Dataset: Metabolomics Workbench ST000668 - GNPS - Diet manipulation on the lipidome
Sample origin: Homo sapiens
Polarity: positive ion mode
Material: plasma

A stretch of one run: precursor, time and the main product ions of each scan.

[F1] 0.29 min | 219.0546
195.041  1000; 195.005  691; 177.032  658; 98.970  562; 116.980  346; 176.995  282; 134.987  224; 56.964  203; 71.949  128; 159.025  113; 219.058  84; 152.998  70; 203.129  60; 158.988  48

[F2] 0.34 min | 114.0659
86.064  1000; 69.070  299

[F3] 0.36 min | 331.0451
162.112  1000; 258.108  145; 96.922  111; 198.093  110; 176.063  72; 125.001  69; 181.029  59; 243.059  42; 98.918  36; 162.062  34; 249.060  33; 214.832  33

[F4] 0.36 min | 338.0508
162.112  1000; 258.111  200; 176.067  191; 162.048  108; 331.054  89; 280.091  58; 181.023  56; 248.957  55; 114.896  52; 184.073  47; 160.036  44; 214.840  41; 176.021  37; 172.024  37

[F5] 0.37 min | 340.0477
162.113  1000; 176.065  625; 258.110  218; 198.094  160; 162.046  122; 331.050  111; 176.034  108; 331.113  103; 176.007  102; 160.035  100; 280.093  81; 273.096  67; 271.087  53; 220.067  48

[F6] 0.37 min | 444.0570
176.065  1000; 162.112  855; 258.109  533; 340.069  283; 331.052  202; 176.007  201; 114.891  194; 280.085  104; 221.019  100; 162.048  99; 198.093  87; 186.993  71; 336.113  57; 331.120  56

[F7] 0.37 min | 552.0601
176.065  1000; 162.111  910; 280.094  421; 176.006  288; 258.110  278; 221.017  266; 340.075  235; 268.998  231; 112.893  224; 260.927  193; 136.942  184; 162.049  181; 244.951  181; 278.896  178

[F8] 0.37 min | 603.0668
162.112  1000; 176.066  948; 551.941  711; 300.948  531; 176.007  473; 136.939  464; 268.997  451; 331.054  444; 294.873  433; 218.942  425; 284.972  407; 258.107  370; 280.090  360; 278.899  357

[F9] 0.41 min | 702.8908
284.971  1000; 316.919  837; 694.986  784; 530.981  782; 300.945  719; 448.977  631; 578.904  619; 702.891  531; 694.844  511; 496.898  494; 276.901  482; 218.942  468; 480.924  438; 538.884  424

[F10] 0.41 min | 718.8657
538.885  1000; 292.876  939; 718.860  827; 316.919  822; 300.947  784; 276.901  766; 702.891  621; 530.977  603; 284.972  589; 578.904  538; 218.942  505; 440.906  504; 694.988  500; 496.899  491

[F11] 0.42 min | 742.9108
742.908  1000; 562.929  776; 300.946  725; 480.926  612; 578.902  492; 316.920  469; 464.952  397; 218.942  305; 644.928  242; 398.922  217; 546.953  186; 284.971  174; 382.948  155; 718.862  139

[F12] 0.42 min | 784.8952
742.907  1000; 300.945  912; 562.926  728; 480.926  646; 316.920  615; 464.952  437; 578.899  428; 218.943  401; 398.923  251; 644.931  224; 382.949  194; 284.972  192; 546.952  187; 784.894  175

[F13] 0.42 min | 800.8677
742.906  1000; 300.945  767; 562.925  717; 480.924  485; 316.918  467; 578.902  430; 464.953  371; 784.895  324; 800.866  312; 218.942  294; 538.885  280; 620.881  279; 546.955  246; 398.920  245

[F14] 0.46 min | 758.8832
300.945  1000; 464.953  784; 316.923  734; 562.927  732; 218.943  620; 480.929  612; 644.936  609; 660.897  474; 234.920  436; 398.926  434; 546.952  395; 496.898  339; 594.870  304; 382.948  277

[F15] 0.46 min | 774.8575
300.945  1000; 480.925  779; 562.924  775; 316.918  754; 218.944  580; 464.947  517; 496.902  417; 660.912  357; 594.871  332; 234.915  332; 398.926  303; 382.951  260; 284.974  260; 693.111  243

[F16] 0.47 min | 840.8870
316.920  1000; 300.947  927; 480.928  872; 464.953  773; 644.935  688; 660.901  651; 546.953  594; 758.885  563; 562.931  545; 218.942  531; 398.923  486; 594.884  465; 496.900  458; 578.899  436

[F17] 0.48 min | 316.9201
136.939  1000; 202.968  153; 218.943  146; 284.971  93; 285.113  78; 151.110  49; 131.085  39; 316.919  37; 117.072  37; 251.164  35; 121.064  31

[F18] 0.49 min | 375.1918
375.190  1000; 351.193  729; 218.943  119; 202.969  87; 317.211  73; 268.999  64; 186.993  62; 284.972  49; 299.197  40; 315.197  34; 317.137  32; 251.164  31; 317.156  27; 316.921  26

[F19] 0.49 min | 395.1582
375.197  1000; 351.193  917; 387.175  472; 387.234  242; 387.148  164; 317.211  105; 218.943  100; 202.966  89; 186.992  66; 375.005  60; 317.246  55; 285.106  52; 351.151  52; 317.114  46

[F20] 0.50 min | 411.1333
387.179  1000; 397.177  147; 404.208  143; 267.123  120; 375.194  100; 351.194  58; 281.106  43; 147.064  40; 395.171  36

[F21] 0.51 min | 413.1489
387.179  1000; 397.179  158; 404.207  130; 411.166  130; 267.124  107; 353.024  80; 375.191  52; 351.191  52; 395.159  37

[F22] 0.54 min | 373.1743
359.218  1000; 373.176  852; 341.207  247; 295.226  234; 277.215  234; 330.263  118; 277.082  36; 359.149  34

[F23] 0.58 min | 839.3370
453.167  1000; 425.136  205; 437.194  109; 839.340  104

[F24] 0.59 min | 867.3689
453.166  1000; 867.367  396; 454.555  268; 454.722  190; 454.061  182; 454.881  147; 454.380  110; 454.411  98; 455.058  94; 454.245  78; 451.723  53

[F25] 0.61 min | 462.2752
460.268  1000; 415.210  623; 462.275  207; 119.085  180; 135.080  104; 417.216  99; 281.137  93; 120.088  63

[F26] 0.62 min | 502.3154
502.315  1000; 88.113  784; 473.263  721; 460.266  125; 415.211  74; 462.276  58; 417.218  24

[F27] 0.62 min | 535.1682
502.315  1000; 453.166  712; 473.263  276; 535.163  54; 184.072  47; 460.266  40; 415.208  31

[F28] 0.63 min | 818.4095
415.210  1000; 558.419  758; 432.237  587; 453.166  419; 541.391  292; 502.314  270; 535.321  217; 558.315  204; 818.408  203; 387.180  174; 119.086  171; 404.206  113; 499.241  78; 473.262  71

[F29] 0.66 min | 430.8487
417.218  1000; 133.064  479; 119.085  341; 303.231  303; 120.090  224; 135.079  138; 297.132  114; 417.256  110; 397.199  104; 136.083  101; 121.093  72; 414.199  67; 279.120  56; 134.063  46

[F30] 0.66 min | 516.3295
516.331  1000; 102.128  931; 417.215  814; 133.064  216; 397.197  146; 303.228  119; 415.218  118; 135.080  80; 357.189  79; 431.267  78; 417.264  75; 297.133  71; 431.320  57; 101.106  42

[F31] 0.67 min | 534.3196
534.318  1000; 516.329  410; 184.073  277; 417.216  171; 415.213  32; 303.231  32; 297.133  22; 431.209  21; 104.107  20; 397.200  20; 124.999  16; 417.262  15

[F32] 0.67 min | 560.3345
534.316  1000; 184.072  302; 516.326  222; 542.323  187; 560.332  170; 417.217  94

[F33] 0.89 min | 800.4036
449.149  1000; 393.087  682; 337.024  316; 415.212  168; 260.992  129; 369.183  78; 432.238  65; 386.209  52; 522.239  49; 800.413  42; 453.143  38

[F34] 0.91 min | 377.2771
301.217  1000; 59.063  977; 341.209  562; 364.287  348; 377.278  348; 283.206  116; 306.249  82; 329.250  79; 165.089  63; 143.084  62; 185.095  62; 241.195  62; 179.107  56; 171.115  54

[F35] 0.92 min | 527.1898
471.131  1000; 449.150  524; 527.194  486; 393.086  468; 337.024  228; 260.993  55; 453.145  34; 442.258  34

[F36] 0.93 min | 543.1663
471.131  1000; 543.167  566; 527.193  430; 487.104  290; 449.149  145; 393.087  127; 526.182  124; 470.122  81; 337.024  63

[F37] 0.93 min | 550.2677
550.270  1000; 543.167  328; 449.150  309; 471.131  252; 494.207  225; 487.105  204; 393.087  127; 527.194  114; 526.183  72; 470.121  54; 337.024  42; 543.330  33; 260.992  16; 518.322  16

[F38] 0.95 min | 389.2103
389.210  1000; 372.202  729; 316.135  614; 175.015  189; 176.020  125; 158.106  116; 203.148  112; 143.084  99; 260.077  89; 372.308  62; 185.135  53; 354.269  52; 236.079  50; 220.972  48

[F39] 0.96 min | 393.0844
393.085  1000; 337.023  467; 389.208  228; 372.199  108; 389.276  69; 316.136  53; 175.015  50; 151.014  33; 163.014  18; 315.136  17; 219.172  16; 239.046  16; 227.046  16; 83.050  15

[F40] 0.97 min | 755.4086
437.192  1000; 341.208  444; 393.085  407; 755.415  195; 337.023  178; 357.182  65; 393.189  54; 453.143  38; 389.206  34

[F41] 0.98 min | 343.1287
230.246  1000; 163.074  104; 212.237  71; 171.089  37

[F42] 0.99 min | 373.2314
230.247  1000; 373.232  328; 163.073  124; 343.227  124; 343.243  79; 325.203  50

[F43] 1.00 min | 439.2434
343.130  1000; 230.247  935; 423.155  850; 373.234  746; 399.195  682; 119.085  449; 287.068  323; 423.193  203; 212.253  187; 350.101  179; 406.163  179; 227.049  164; 343.221  162; 406.327  149

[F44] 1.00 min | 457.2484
423.157  1000; 59.063  877; 457.248  875; 230.249  813; 343.131  694; 373.232  645; 399.192  427; 439.200  347; 161.134  208; 406.330  160; 343.218  152; 341.216  142; 439.249  141; 406.164  113

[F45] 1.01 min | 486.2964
457.252  1000; 486.301  628; 423.157  528; 88.112  412; 343.130  394; 373.233  388; 230.247  316; 399.191  264; 355.217  182; 343.226  173; 161.135  164; 423.238  164; 287.067  141; 415.348  138

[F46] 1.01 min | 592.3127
592.316  1000; 88.113  454; 486.296  377; 457.248  356; 423.158  224; 343.128  168; 373.234  149; 274.273  116; 415.357  108; 399.191  99; 230.249  87; 451.373  83; 433.368  76; 439.197  75

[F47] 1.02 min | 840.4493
592.313  1000; 301.215  400; 486.296  235; 449.149  210; 457.248  201; 840.454  131; 336.253  105; 274.275  91; 373.235  90; 522.242  88; 433.361  83; 343.129  70; 399.197  68; 423.158  61

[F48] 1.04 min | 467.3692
133.065  1000; 251.127  391; 315.225  240; 371.199  234; 430.291  222; 394.099  193; 315.135  190; 186.997  140; 283.206  139; 413.202  129; 259.076  125; 299.257  114; 371.251  112; 413.225  109

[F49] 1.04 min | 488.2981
133.065  1000; 119.084  558; 430.255  555; 251.130  476; 299.257  387; 450.145  270; 467.183  238; 371.251  229; 175.015  224; 488.294  217; 394.089  199; 337.023  187; 315.232  181; 135.080  167

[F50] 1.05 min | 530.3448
449.149  1000; 393.086  474; 337.024  133; 522.235  104; 502.316  72; 260.991  55; 515.308  51; 509.209  44

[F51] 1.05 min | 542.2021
449.148  1000; 393.086  412; 184.072  286; 525.180  185; 337.024  132; 522.238  127; 469.117  98; 502.317  63; 524.312  61; 509.210  59; 530.346  49; 515.316  48; 260.994  44; 542.210  42

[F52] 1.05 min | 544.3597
542.323  1000; 449.147  750; 184.073  313; 393.085  251; 525.178  192; 469.116  115; 544.364  92; 337.024  86; 509.209  81; 524.316  80; 522.235  66; 413.052  51; 88.112  49; 502.318  44

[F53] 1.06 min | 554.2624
542.322  1000; 481.173  641; 449.148  567; 393.085  237; 425.113  211; 525.180  197; 184.073  160; 544.331  155; 469.118  137; 524.311  93; 554.262  83; 522.237  79; 509.207  77; 519.402  75

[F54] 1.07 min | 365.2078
365.203  1000; 331.264  523; 149.026  365; 150.027  281; 145.100  244; 331.224  213; 314.151  199; 131.084  180; 120.088  148; 118.075  102; 264.122  88; 302.217  78; 133.067  78; 133.093  78

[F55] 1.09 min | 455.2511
414.240  1000; 263.127  939; 397.202  898; 59.062  315; 207.101  145; 315.130  130; 371.198  130; 365.208  129; 388.277  99; 455.255  79; 365.143  73; 302.218  61; 135.081  60; 369.181  52

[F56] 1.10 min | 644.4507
468.307  1000; 184.072  128; 563.265  110; 450.297  89; 230.247  86; 414.239  47; 397.198  44; 563.135  30

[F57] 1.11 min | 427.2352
274.272  1000; 59.062  309; 391.161  205; 149.021  116; 427.232  91; 391.187  62; 409.180  51; 256.262  40

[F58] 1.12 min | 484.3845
460.269  1000; 274.273  762; 415.210  750; 473.264  588; 484.386  306; 391.163  156; 467.355  156; 427.237  138; 281.137  132; 449.357  118; 88.113  112; 431.354  99; 187.111  90; 135.078  90

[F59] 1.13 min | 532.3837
494.322  1000; 184.072  193; 532.385  158; 476.309  68; 460.266  39

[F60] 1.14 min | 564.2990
494.322  1000; 532.386  312; 564.300  149; 532.282  111; 184.072  87; 476.311  83; 515.359  67; 403.229  38; 473.260  32; 460.265  30

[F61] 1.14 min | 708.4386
494.324  1000; 532.387  346; 564.296  283; 184.072  182; 532.275  120; 505.237  89; 476.315  71; 515.359  66; 690.440  44; 460.262  40; 494.210  32; 691.460  31

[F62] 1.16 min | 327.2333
149.022  1000; 318.299  551; 301.139  318; 256.265  197; 191.071  173; 279.154  163; 279.093  144; 209.078  99; 237.058  83; 279.111  78; 301.211  62; 318.226  49; 327.237  48; 205.087  47

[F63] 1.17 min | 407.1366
313.120  1000; 215.143  504; 187.110  310; 386.231  260; 301.140  237; 159.079  229; 318.295  210; 173.130  197; 369.200  169; 386.209  161; 369.177  145; 219.137  140; 201.122  125; 318.309  109

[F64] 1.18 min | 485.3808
397.201  1000; 263.126  332; 442.259  242; 135.081  177; 313.119  156; 133.064  132; 373.179  127; 318.301  119; 407.183  104; 386.203  103; 440.360  99; 432.351  98; 407.126  87; 485.377  85

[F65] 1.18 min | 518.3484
397.201  1000; 184.072  686; 263.127  371; 442.254  265; 313.119  217; 386.207  167; 485.384  155; 440.350  107; 468.365  96; 215.140  95; 500.310  90; 318.299  88; 423.323  85; 104.107  82

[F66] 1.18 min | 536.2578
518.322  1000; 184.073  340; 397.198  282; 442.252  83; 263.129  78; 500.313  76; 449.151  61; 393.083  59; 313.116  58; 519.231  45; 386.200  34; 318.298  32; 369.194  32; 468.361  32

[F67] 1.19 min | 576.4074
518.321  1000; 397.200  297; 184.073  232; 576.408  191; 442.265  121; 519.230  114; 263.127  97; 440.355  97; 449.145  94; 500.306  52; 500.327  48; 393.094  46; 519.410  43; 369.201  38

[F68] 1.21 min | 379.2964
321.235  1000; 59.063  925; 324.216  925; 319.224  826; 149.022  744; 279.160  601; 279.093  344; 319.283  275; 319.301  275; 59.083  237; 133.061  237; 129.068  234; 127.086  232; 155.047  192

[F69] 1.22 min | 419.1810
397.200  1000; 207.101  331; 263.127  319; 419.179  224; 399.203  144; 399.250  124; 199.109  78; 135.081  75; 199.071  51; 321.240  48; 161.095  45; 133.066  40; 171.116  38; 395.920  38

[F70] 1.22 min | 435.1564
397.200  1000; 419.181  417; 207.101  324; 263.129  242; 435.153  216; 399.209  78; 299.162  74; 399.250  66; 171.114  48; 149.024  47; 399.325  44; 149.095  42; 157.102  35

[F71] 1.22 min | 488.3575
397.198  1000; 133.065  647; 249.111  404; 419.180  363; 435.154  308; 263.130  199; 488.352  164; 207.101  157; 231.100  137; 309.168  135; 399.247  110; 135.078  107; 471.329  99; 291.161  79

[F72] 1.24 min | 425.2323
133.065  1000; 413.310  669; 135.119  194; 237.182  86; 135.078  65; 367.296  53; 159.116  53; 59.060  43; 163.112  35; 133.097  32

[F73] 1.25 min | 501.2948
184.073  1000; 482.323  999; 59.063  878; 501.295  409; 413.307  400; 482.197  222; 464.313  125; 133.064  72; 133.089  62; 184.096  54; 59.089  50; 465.379  49; 125.002  46; 395.288  45

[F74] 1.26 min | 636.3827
542.320  1000; 636.384  429; 483.247  397; 184.072  198; 482.323  195; 525.177  193; 586.449  191; 337.273  104; 526.297  84; 542.422  81; 415.255  57; 501.294  55; 146.981  43; 413.304  42

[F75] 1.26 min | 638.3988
542.320  1000; 636.383  989; 638.399  989; 184.071  912; 483.245  374; 586.449  232; 482.322  206; 526.293  123; 525.181  110; 337.274  83; 636.478  82; 501.299  72; 636.330  65; 542.421  63

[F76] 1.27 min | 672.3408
638.401  1000; 655.314  657; 636.386  490; 542.319  480; 184.073  461; 599.248  212; 483.249  207; 482.321  95; 586.452  94; 672.340  93; 543.190  80; 525.179  55; 501.296  49; 593.260  48

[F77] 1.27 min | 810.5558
655.313  1000; 810.553  982; 638.399  627; 542.319  392; 599.252  360; 636.382  356; 543.187  163; 397.202  160; 184.074  134; 483.247  130; 672.344  80; 586.453  64; 482.321  50; 369.180  46

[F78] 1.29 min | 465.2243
274.273  1000; 465.224  443; 133.064  177; 405.168  168; 231.103  43; 256.264  43; 337.208  35

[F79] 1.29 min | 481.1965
274.273  1000; 465.219  596; 337.274  537; 405.169  310; 478.290  292; 481.200  286; 478.315  277; 465.239  145; 274.222  86; 256.265  82; 478.374  60; 249.115  52; 478.341  48; 460.277  47

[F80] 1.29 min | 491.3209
274.273  1000; 465.226  724; 337.274  660; 491.320  418; 405.166  352; 478.287  279; 481.207  274; 481.192  214; 478.321  213; 478.215  182; 184.073  171; 465.344  104; 481.329  98; 478.380  70

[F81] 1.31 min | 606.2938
566.318  1000; 507.246  533; 558.294  528; 494.320  391; 590.318  268; 499.221  130; 531.248  122; 590.419  76; 606.293  67; 573.398  39

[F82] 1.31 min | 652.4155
652.417  1000; 566.321  845; 558.290  523; 184.073  482; 507.248  407; 494.321  306; 590.317  246; 531.255  116; 590.424  90; 499.219  86; 606.293  57; 476.312  47; 606.315  44; 573.395  30

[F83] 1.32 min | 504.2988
504.297  1000; 133.085  196; 445.217  179; 445.248  89; 59.067  33

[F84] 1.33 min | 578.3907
520.338  1000; 184.072  220; 504.302  118; 578.391  111; 451.165  68; 502.328  46; 561.270  41

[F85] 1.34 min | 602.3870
520.337  1000; 544.337  440; 582.293  257; 184.072  187; 578.390  96; 504.302  73; 523.220  67; 502.324  62; 451.162  60; 602.390  54; 561.272  40; 518.323  30

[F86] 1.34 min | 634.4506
520.339  1000; 544.337  883; 634.449  625; 602.330  305; 582.294  288; 184.073  176; 617.418  125; 602.394  100; 578.390  89; 504.302  62; 451.162  56; 523.220  45; 526.324  44; 542.325  42

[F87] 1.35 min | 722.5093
722.501  1000; 634.450  806; 544.335  610; 520.338  608; 602.328  204; 582.292  156; 617.423  153; 184.073  95; 291.230  88; 705.474  77; 602.391  58; 133.086  52; 578.388  47; 561.273  46

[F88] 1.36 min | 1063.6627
1061.651  1000; 1063.666  833; 542.320  195; 544.335  56; 543.322  46; 520.338  40

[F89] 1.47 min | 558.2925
558.294  1000; 496.339  432; 499.222  166; 184.073  148; 521.421  52; 478.330  30; 104.108  28; 523.423  27; 503.411  20; 541.438  18; 504.411  15; 539.433  15; 473.202  13

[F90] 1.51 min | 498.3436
498.345  1000; 184.073  511; 185.076  225; 186.077  163; 480.335  44; 125.000  20

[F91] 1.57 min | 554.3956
496.339  1000; 184.073  281; 520.338  224; 554.391  91; 478.328  45
